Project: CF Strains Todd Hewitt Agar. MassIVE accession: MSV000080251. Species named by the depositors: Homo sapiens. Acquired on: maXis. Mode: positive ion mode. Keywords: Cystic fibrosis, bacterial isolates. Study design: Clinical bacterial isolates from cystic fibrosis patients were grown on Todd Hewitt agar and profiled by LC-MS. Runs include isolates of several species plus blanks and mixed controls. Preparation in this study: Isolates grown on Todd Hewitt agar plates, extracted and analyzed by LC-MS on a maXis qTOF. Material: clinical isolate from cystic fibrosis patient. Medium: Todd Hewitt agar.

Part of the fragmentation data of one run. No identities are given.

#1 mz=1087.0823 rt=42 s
Major, 25-100% | 166.0885 922.0076 923.0182
Moderate, 5-25% | 120.0815 189.1214 325.1854 485.3117 493.2865 922.7789 926.3210
Minor, 0-5% | 167.0927 350.1198 631.3658

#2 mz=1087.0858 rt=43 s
Major, 25-100% | 922.0103 923.0143
Moderate, 5-25% | 120.0786 166.0882 570.2170 616.3091
Minor, 0-5% | 373.2157 658.6809 924.0184

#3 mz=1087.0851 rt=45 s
Major, 25-100% | 922.0093 923.0179
Moderate, 5-25% | 166.0865 262.1539 341.1460 635.6964 924.0074
Minor, 0-5% | 120.0827 165.1041 252.0594 921.8712 922.1513

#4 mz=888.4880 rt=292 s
Major, 25-100% | 473.2758 474.2830 885.4815 885.9815 886.4865 886.9846 888.4855
Moderate, 5-25% | 215.1432 245.1189 343.1764 344.1800 360.1931 374.2846 430.2046 523.2078 572.0469 572.3406 581.2410 600.3038 737.7262 771.9048 772.2067

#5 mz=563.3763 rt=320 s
Major, 25-100% | 563.3771
Moderate, 5-25% | 124.0827 149.0271 168.0978 183.1492 199.1821 215.1360 221.0133 229.1490 249.0232 286.1033 292.1810 299.2161 301.1483 337.1451 344.8798 350.9199 388.3050 422.2507 447.9152 455.2191 477.3853

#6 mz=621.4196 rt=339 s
Major, 25-100% | 621.4148
Moderate, 5-25% | 110.0690 197.0918 212.8447 220.2809 239.1165 295.1106 308.9428 311.0078 312.1834 321.6997 336.9625 353.9615 377.0394 377.2253 391.1699 443.8727 478.0023 517.1005 540.0129 558.0153 619.4376

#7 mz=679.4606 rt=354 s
Major, 25-100% | 679.4537
Moderate, 5-25% | 158.9247 175.0389 220.0657 259.1567 292.2458 297.1360 340.1120 351.2292 356.2168 373.0243 375.1236 426.9042 429.1498 440.1824 458.9680 460.9035 523.1078 565.1263 589.3497 602.0958 639.2449

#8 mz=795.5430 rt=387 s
Major, 25-100% | 795.5454
Moderate, 5-25% | 169.0194 178.9271 208.1007 260.9810 296.8860 317.1028 360.1471 393.0519 394.1602 398.9068 399.1328 473.2684 497.9252 498.3023 574.0507 615.1955 625.8919 629.9418 706.0236 706.8531 707.0751

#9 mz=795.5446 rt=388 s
Major, 25-100% | 795.5428
Moderate, 5-25% | 123.1192 151.0089 220.1277 223.1078 230.1101 233.1706 234.0653 368.1450 376.1639 436.9518 437.2054 440.7164 453.9647 491.9236 524.2542 592.0457 600.4872 679.0718 701.0563 753.0150 770.3131

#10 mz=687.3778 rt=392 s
Major, 25-100% | 353.1615 409.1895 410.1911
Moderate, 5-25% | 301.1450 317.1426 329.9711 335.1528 353.2221 354.1623 411.1943 595.3323 596.3248 597.3365
Minor, 0-5% | 195.9966 282.1628 309.3380 335.1895 336.1558 393.1119 515.6011 529.0856 535.0835

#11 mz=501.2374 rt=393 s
Major, 25-100% | 317.1436 335.1545 336.1547 353.1631 409.1881 410.1928
Moderate, 5-25% | 57.9199 75.9908 142.0865 184.1311 220.1306 224.1334 225.1047 301.1809 324.7701 335.1115 335.6613 352.1091 353.1260 354.1685 427.2370 433.1703

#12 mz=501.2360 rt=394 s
Major, 25-100% | 317.1447 335.1526 353.1632 409.1866
Moderate, 5-25% | 81.9069 209.0796 213.1059 282.1026 308.2010 318.1431 320.0974 320.1400 334.9513 336.1525 341.0547 354.1604 371.0916 389.1556 407.1978 410.1952 439.6820 473.2767

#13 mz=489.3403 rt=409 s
Major, 25-100% | 489.3415
Moderate, 5-25% | 98.0450 102.0875 151.8406 173.0908 185.1873 188.1450 208.9590 248.0956 261.9966 273.3009 278.9894 286.0530 289.0904 295.0903 302.1151 332.0362 339.2839 371.1640 407.4242 420.7448 487.2566

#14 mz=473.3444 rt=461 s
Major, 25-100% | 473.3448
Moderate, 5-25% | 104.9555 154.0902 172.9809 173.1326 175.0368 176.0746 213.0844 219.0848 233.1720 284.1933 285.1794 345.1162 348.9825 361.9955 362.1506 363.1993 381.2704 399.0611 413.2147 414.2661 468.6778

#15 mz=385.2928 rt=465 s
Major, 25-100% | 385.2940
Moderate, 5-25% | 117.0355 121.8651 175.9375 176.0744 191.1069 287.8647 300.2659 324.3253 325.3319 327.0849 338.3764 345.6630 383.2487
Minor, 0-5% | 94.0050 151.1457 211.0764 259.1695 271.1034 327.6531 333.0984

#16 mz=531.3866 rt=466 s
Major, 25-100% | 531.3854
Moderate, 5-25% | 80.9455 123.0861 127.0902 158.0188 175.0309 176.0720 206.9980 229.1581 238.9814 259.9637 272.3289 273.9947 276.1609 308.8766 336.0364 342.9996 368.9884 378.1134 410.8743 475.2292 529.3644

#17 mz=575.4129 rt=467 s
Major, 25-100% | 575.4153
Moderate, 5-25% | 102.0574 123.1170 131.0036 133.0824 166.9940 179.0334 186.8058 193.0854 265.0850 271.1753 285.9624 320.9835 351.1807 370.8925 390.9695 415.2376 447.0069 453.3167 499.3409 572.3559 573.4074

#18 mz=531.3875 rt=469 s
Major, 25-100% | 531.3876
Moderate, 5-25% | 107.8571 121.0644 132.9838 136.0456 162.1057 172.9862 189.1252 209.0883 217.1119 235.1310 250.0754 270.1518 280.1561 310.8503 314.2135 322.6812 365.1893 437.1971 441.1005 455.2914 471.2334

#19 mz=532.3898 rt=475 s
Major, 25-100% | 87.0441 99.0830 108.0863 115.0312 115.0802 117.0898 135.0065 140.9017 175.1367 226.9815 237.0185 317.1886 340.1485 360.1859 363.2333 365.9815 376.2447 386.9430 413.2295 415.2821 529.3185 532.3940

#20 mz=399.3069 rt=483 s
Major, 25-100% | 399.3086
Moderate, 5-25% | 71.9359 91.1209 105.0410 111.0138 124.1226 137.1003 153.0555 154.1568 175.0999 176.0666 193.0464 202.1077 267.1214 285.1155 333.3885 343.1210 343.2131 354.9908 393.0633 395.9496 397.2312

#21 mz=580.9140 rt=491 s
Major, 25-100% | 117.0893 157.1006 175.1357 177.0653 186.1273 196.8604 233.1721 249.1521 335.2536 361.9352 366.9904 367.2303 389.2516 404.2167 414.1611 416.3121 457.0069 484.1638 486.0070 487.7349 577.3575 578.3167

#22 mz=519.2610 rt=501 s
Major, 25-100% | 519.2640
Moderate, 5-25% | 97.0671 121.0216 130.0860 131.0013 135.0041 163.1018 167.0787 189.0049 205.1145 233.9040 250.7390 275.1673 276.9675 308.1118 338.9286 350.1755 379.4055 403.1418 458.2312 459.2999 499.0654

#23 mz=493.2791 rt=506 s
Major, 25-100% | 185.0807 251.0473 307.1098 308.1107 363.1712 419.2330
Moderate, 5-25% | 137.0585 145.8336 167.0690 183.0655 203.1068 235.1464 237.1627 251.0741 253.0583 267.1055 319.1842 364.1737 381.1543 436.2807 441.2153 493.2746

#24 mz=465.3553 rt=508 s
Major, 25-100% | 465.3546
Moderate, 5-25% | 132.0660 140.9560 171.1217 185.7774 188.9419 202.9026 212.9752 225.1343 248.1017 268.0091 309.1070 311.2902 353.2269 354.2290 368.3889 369.3749 397.0896 405.2840 430.4023 445.3103 445.3564

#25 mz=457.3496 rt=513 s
Major, 25-100% | 457.3514
Moderate, 5-25% | 140.1572 162.9928 166.8271 179.0282 189.1690 194.0256 197.1729 203.1351 212.0828 212.2391 297.1258 316.9894 413.2513
Minor, 0-5% | 95.0875 151.1115 186.1707 189.1362 279.1522 394.2193 411.2809 455.3170

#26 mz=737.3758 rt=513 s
Major, 25-100% | 679.4135 680.4255
Moderate, 5-25% | 55.9357 140.0701 164.0147 166.0961 187.1022 215.1422 262.2928 316.1683 334.1515 346.9875 351.3113 452.9911 474.2678 565.5174 577.5109 602.3106 621.4188 679.2792 681.4261 735.4553

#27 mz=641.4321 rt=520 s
Major, 25-100% | 505.3397 563.3777 641.4370
Moderate, 5-25% | 117.1001 157.1019 175.1340 176.0679 186.1248 215.1714 233.1752 244.1616 251.1802 273.1666 290.0005 314.3194 320.2292 329.0475 331.2472 337.1235 399.3196 525.2336 551.0754

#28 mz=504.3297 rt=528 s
Major, 25-100% | 236.1276 444.3059 504.3292
Moderate, 5-25% | 133.1030 135.0966 147.1135 162.1254 163.1135 175.0526 178.1965 181.1201 190.0476 190.1243 191.1269 207.1325 218.1333 254.1381 254.1756 305.1746 332.1841 392.2068 445.3077

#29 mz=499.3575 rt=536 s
Major, 25-100% | 335.2203 499.3558
Moderate, 5-25% | 118.0872 162.1359 181.0525 184.8886 188.1067 207.0979 217.1293 220.0065 227.1281 234.1098 239.1379 243.1107 254.0613 254.1310 280.1891 282.1892 283.2655 283.2889 335.2713 442.2853

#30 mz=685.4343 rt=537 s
Major, 25-100% | 685.4332
Moderate, 5-25% | 120.9701 547.4668 547.5193 548.4780 629.4062 643.4360
Minor, 0-5% | 129.1015 163.0726 164.0102 165.1288 176.0612 221.1697 265.1073 301.2032 333.2177 351.2175 353.2098 558.3079 568.4193 593.0271 608.3872

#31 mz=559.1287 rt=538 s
Major, 25-100% | 301.2123 302.2152 559.1302
Moderate, 5-25% | 115.0737 175.1471 181.0791 241.1463 250.1756 251.0505 264.2567 302.0698 303.2185 309.2116 325.2319 357.0597 358.0674 412.9960 415.2696 475.3065 489.1051 557.2750 557.3101

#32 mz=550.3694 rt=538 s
Major, 25-100% | 91.0563 120.0786 146.8939 159.1351 223.0585 225.0815 319.1445 355.2377 371.1034 377.1896 378.2211 379.2243 434.2883 437.2462 465.0090 489.3244 507.2967 523.3480 546.3803 547.3873 547.4904 548.3776

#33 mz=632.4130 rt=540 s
Major, 25-100% | 572.3904 632.4102
Moderate, 5-25% | 192.1441 290.1380 310.1632 326.1718 376.1826 434.0141 436.2326 439.2813 445.2974 449.9576 460.2650 461.2609 495.4467 518.2670 519.2359 520.2789 521.2840 532.3959 629.4083 629.5465

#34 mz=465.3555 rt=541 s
Major, 25-100% | 465.3552
Moderate, 5-25% | 102.0895 153.1268 165.0575 179.9015 185.0357 191.1151 193.0078 198.0054 199.1371 209.1198 211.9437 235.1705 237.1226 261.1766 266.2157 286.2445 296.1429 323.1204 328.2290 394.2501 463.3006

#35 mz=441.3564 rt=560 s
Major, 25-100% | 441.3535
Moderate, 5-25% | 107.9685 126.0569 149.0944 163.1450 167.0325 176.0613 184.8897 237.1042 237.1317 262.0544 277.2189 295.1858 315.1584 325.1497 327.2177 329.2382 355.3167 361.2922 408.9703 420.3166 438.4113

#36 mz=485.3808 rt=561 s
Major, 25-100% | 485.3803
Moderate, 5-25% | 119.9633 128.9503 141.0457 166.0912 173.1194 184.8907 191.1453 203.1746 204.2354 225.0955 229.0286 255.2447 256.2556 283.2757 318.9707 329.3608 345.2342 405.0520 409.2839 458.3671 482.3584

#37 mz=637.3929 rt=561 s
Major, 25-100% | 211.0977 637.3929
Moderate, 5-25% | 133.0617 135.0064 165.0932 179.1105 193.0161 210.8973 210.9781 212.0993 236.0890 251.0885 253.1031 264.8390 271.1159 271.1753 302.8375 338.1385 495.4588 577.3842 578.3973 635.3801

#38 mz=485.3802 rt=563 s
Major, 25-100% | 485.3784
Moderate, 5-25% | 83.0624 127.1216 130.0974 169.0968 171.0073 179.1132 199.1259 204.0338 219.1671 224.0291 265.0720 302.1738 329.2347 347.2947 359.7523 359.8541 376.2216 379.8587 389.1046 399.2834 467.3746

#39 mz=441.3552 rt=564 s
Major, 25-100% | 441.3551
Moderate, 5-25% | 87.0479 114.1035 123.0817 138.1101 159.0927 167.0274 182.8977 201.9044 219.9301 244.2561 270.3086 309.8311 340.9594 401.2826 403.3137 404.2524 417.5012
Minor, 0-5% | 210.1532 282.3130 299.2540 339.2729

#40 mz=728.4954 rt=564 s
Major, 25-100% | 685.4341 686.4371 728.4995
Moderate, 5-25% | 186.1272 302.2084 591.5347 685.5464 686.5238 687.4354
Minor, 0-5% | 88.0504 134.0865 165.1112 177.1208 215.1418 233.1720 254.0711 267.0891 314.2452 402.7829 454.6977 589.5186 688.4387

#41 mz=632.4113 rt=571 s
Major, 25-100% | 572.3949 630.3991 632.4090
Moderate, 5-25% | 165.0934 197.1125 202.1390 210.0496 223.0663 227.1284 229.0950 257.1573 264.1311 271.1788 293.1737 308.1544 314.1401 365.2025 433.2655 574.4019 618.3353 628.5454 629.4216

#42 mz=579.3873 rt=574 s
Major, 25-100% | 537.3120 538.3189 577.3821 579.3959
Moderate, 5-25% | 87.0479 95.0856 151.1140 199.1233 229.1432 238.1064 252.8716 261.1704 273.1925 324.8024 395.2185 402.7990 424.8899 449.2836 513.3151 538.3752 541.4205 576.3772

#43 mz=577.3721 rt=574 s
Major, 25-100% | 537.3122 538.3076 575.3373
Moderate, 5-25% | 72.0844 149.0973 179.1027 248.1270 248.8791 289.1581 301.2072 335.1188 360.2353 371.1531 425.3199 441.2509 467.2621 505.3115 536.3535 537.0075 537.1457 538.2105 543.3234

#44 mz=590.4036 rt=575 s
Major, 25-100% | 590.3995
Moderate, 5-25% | 153.0974 163.1121 223.9965 252.8777 281.1685 284.8147 290.2102 310.2722 311.2903 322.1601 322.7884 359.1154 366.1414 393.2527 416.2755 459.3257 478.2807 479.2790 490.4212 587.5536 588.3752

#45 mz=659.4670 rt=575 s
Major, 25-100% | 439.1991 495.2649 551.3267 607.3911 657.1442 659.4698
Moderate, 5-25% | 119.9634 136.1082 172.1062 177.1393 197.1421 211.0909 242.8414 265.0980 336.2224 358.2758 405.7487 463.3009 496.2654 502.2639 542.3817 572.4274

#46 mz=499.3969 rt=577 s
Major, 25-100% | 184.8912 499.4004
Moderate, 5-25% | 54.0035 107.9644 182.8949 212.2331 217.1294 217.8388 246.1423 249.1581 264.0760 285.8180 290.2913 306.1155 330.1422 358.1364 426.2880 457.2869 458.3077 497.3260 497.4590 497.8049

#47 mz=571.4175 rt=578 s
Major, 25-100% | 571.4159
Moderate, 5-25% | 80.9490 90.9767 122.0626 154.0753 175.1261 177.0518 181.0899 184.8896 198.1200 219.1728 235.0698 241.0814 254.0708 308.2408 336.1564 397.2797 461.0524 477.2374 527.3899 569.3416 569.5861

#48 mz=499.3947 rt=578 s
Major, 25-100% | 499.3971
Moderate, 5-25% | 132.1003 137.0699 151.0062 171.0696 184.8888 187.0548 197.0916 201.0971 250.9687 332.2496 348.7817 358.4260 364.1315 426.8174 444.8237 455.3672 457.2764 459.2803 497.3745 497.4189 497.4854

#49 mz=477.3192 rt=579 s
Major, 25-100% | 153.0567 311.2927 365.1915 366.2046 477.3214
Moderate, 5-25% | 115.1058 125.0568 129.0881 165.0907 169.0528 193.0518 213.1697 233.1142 251.0413 253.0704 303.0902 308.2200 332.1919 343.2500 403.2457 424.3039 475.3721

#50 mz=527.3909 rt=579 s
Major, 25-100% | 527.3935
Moderate, 5-25% | 107.0451 136.0641 162.0525 162.9039 165.0115 184.8886 254.1787 309.2400 313.1923 365.1302 394.3125 423.8658 439.2651 455.7070 489.1848 507.5211 525.3835 525.4132 525.8893
Minor, 0-5% | 310.2161 351.3036

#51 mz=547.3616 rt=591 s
Major, 25-100% | 157.0848 413.2675 414.2712
Moderate, 5-25% | 129.0227 155.0839 157.0084 158.0896 159.0852 176.1090 189.0140 201.1115 219.1861 239.1290 301.1376 305.1428 343.1508 384.3316 411.7816 415.2744 483.7352 544.4315 545.1042

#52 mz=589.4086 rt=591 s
Major, 25-100% | 199.1303
Moderate, 5-25% | 84.8658 115.0760 123.1126 172.1167 176.1011 184.8926 190.1382 199.0893 200.1287 201.1341 232.1593 276.1512 301.1423 304.1573 320.1011 331.2110 345.1275 413.2645 414.2680 415.2987 429.2899

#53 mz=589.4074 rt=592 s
Major, 25-100% | 199.1296 413.2654
Moderate, 5-25% | 125.1035 126.0926 128.0512 165.0549 188.1095 197.1057 200.1322 226.1258 245.1174 286.1428 297.3106 334.2095 363.2447 393.3827 402.2404 414.2690 420.2270 441.3091 586.4333 587.5026

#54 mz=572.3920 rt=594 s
Major, 25-100% | 202.1190 248.0850 248.1246 266.1398 330.1333 331.2373 332.2223 359.2331 427.2982 460.2585 461.2944 512.3723 572.3894
Moderate, 5-25% | 149.0635 203.1235 220.1370 221.1225 400.2436 413.2656 428.3302 461.3513 462.2993

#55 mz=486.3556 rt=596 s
Major, 25-100% | 374.2264 377.1902 486.3540
Moderate, 5-25% | 81.0706 101.0596 165.1621 173.0670 174.9525 196.0854 202.0482 205.0489 209.7555 245.1172 261.0669 262.1017 262.9174 265.0595 302.9792 321.1186 367.3021 374.2727 404.7437

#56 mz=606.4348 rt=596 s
Major, 25-100% | 217.1203 217.1486 235.1330 258.1491 276.1590 322.1632 323.1702 336.1806 364.1736 434.2924 606.4339
Moderate, 5-25% | 149.0971 189.1289 191.1287 230.1602 236.1286 259.1498 337.1798 383.1933 435.2918 495.3123 603.4045

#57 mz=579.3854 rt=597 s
Major, 25-100% | 467.2588 577.3701 579.3876
Moderate, 5-25% | 119.0874 125.1323 149.1021 193.0851 195.0680 231.1213 250.9027 289.8512 296.3313 406.0328 411.1954 422.1771 465.2499 482.3628 521.3222 523.3143 530.5164 562.3082 577.2684

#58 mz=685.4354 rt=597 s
Major, 25-100% | 685.4338
Moderate, 5-25% | 86.0953 87.0441 117.0914 132.1072 177.1075 190.9035 225.1224 226.9545 233.1749 265.1108 356.7158 380.2462 414.2457 418.2545 439.2895 476.1091 477.3193 589.6583 622.3701 683.3260 683.9237

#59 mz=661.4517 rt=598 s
Major, 25-100% | 658.4335 659.4581 661.4609
Moderate, 5-25% | 87.0460 157.1258 181.1168 191.1151 224.1273 260.1624 273.1984 274.2085 292.1548 306.1678 310.1600 325.8527 354.9758 358.1590 438.2782 523.4688 524.4720 607.3922 659.9255

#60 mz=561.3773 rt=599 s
Major, 25-100% | 237.1124 238.1162 559.3860 559.5130 561.3770
Moderate, 5-25% | 54.0021 113.0400 133.1030 160.1073 162.1234 162.9090 185.8940 203.0982 206.1551 229.1582 233.1022 272.1682 274.1099 449.2513 513.3780 515.3052 558.4543

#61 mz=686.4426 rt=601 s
Major, 25-100% | 203.1315 423.2796 465.3354 549.4865 577.4631 578.4572 643.4266 686.4429
Moderate, 5-25% | 87.0460 133.0835 164.0089 185.1358 227.1225 233.1871 240.8997 263.0595 263.1272 281.1385 403.9127 523.4532 637.4743 683.4504

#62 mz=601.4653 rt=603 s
Major, 25-100% | 601.4664
Moderate, 5-25% | 117.0893 140.1500 158.9641 184.8925 190.9036 213.0768 214.0820 284.8103 304.1555 309.1317 332.2137 401.9215 421.2506 435.3054 480.2957 492.7748 558.2382 596.9944 598.3990 599.4120 599.4877

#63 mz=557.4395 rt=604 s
Major, 25-100% | 557.4394
Moderate, 5-25% | 555.4226
Minor, 0-5% | 80.9490 133.0892 169.0553 176.0613 232.1348 249.0858 249.1109 253.1369 255.1176 260.9485 282.8107 295.9478 303.1558 437.1924 469.3792 487.3483 501.3238 523.6531 554.3530 555.3793
